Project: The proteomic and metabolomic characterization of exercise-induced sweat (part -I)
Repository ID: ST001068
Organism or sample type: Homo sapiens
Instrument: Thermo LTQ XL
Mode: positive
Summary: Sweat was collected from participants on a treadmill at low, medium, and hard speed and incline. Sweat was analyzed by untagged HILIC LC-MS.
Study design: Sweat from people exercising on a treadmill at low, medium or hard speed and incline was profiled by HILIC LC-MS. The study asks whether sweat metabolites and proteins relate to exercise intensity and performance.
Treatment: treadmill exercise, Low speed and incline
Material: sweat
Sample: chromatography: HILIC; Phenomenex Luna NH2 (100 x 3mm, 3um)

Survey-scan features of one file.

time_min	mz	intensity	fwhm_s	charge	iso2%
0.09	86.096	8.9e4	2	-	-
0.16	90.055	1.2e5	1	-	-
0.16	124.087	1.1e5	5	-	-
0.19	72.080	9.7e4	3	-	-
0.20	73.076	7.4e4	2	-	-
0.21	90.055	1.2e5	4	-	-
0.21	74.060	1.2e5	7	-	-
0.33	87.092	9.2e4	1	-	-
0.48	87.091	1.2e5	4	-	-
0.50	90.055	1.0e5	2	-	-
0.50	74.060	1.0e5	3	-	-
0.57	388.269	1.2e5	1	-	-
0.58	116.070	1.1e5	3	-	-
0.59	186.846	1.2e5	1	-	-
0.63	74.060	9.6e4	3	-	-
0.68	87.092	1.2e5	3	-	-
0.71	74.060	1.2e5	3	-	-
0.74	186.885	1.2e5	1	-	-
0.78	74.060	1.0e5	2	-	-
0.79	86.096	1.1e5	2	-	-
0.82	74.060	1.1e5	2	-	-
0.84	230.248	8.9e4	1	-	-
0.89	106.046	1.2e5	3	-	-
0.94	116.070	1.1e5	2	-	-
0.97	90.055	9.1e4	1	-	-
0.98	87.091	9.5e4	1	-	-
1.17	86.096	1.0e5	2	-	-
1.29	116.070	1.1e5	3	-	-
1.31	74.060	9.5e4	2	-	-
1.34	79.990	1.1e5	3	-	-
1.48	74.060	1.2e5	2	-	-
1.49	124.086	1.1e5	3	-	-
1.51	74.060	1.1e5	1	-	-
1.51	195.122	1.1e5	3	-	-
1.56	83.060	6.9e4	1	-	-
1.56	90.055	1.0e5	2	-	-
1.57	124.087	8.9e4	2	-	-
1.58	195.123	1.1e5	3	-	-
1.63	116.070	1.2e5	8	-	-
1.65	186.860	1.2e5	1	-	-
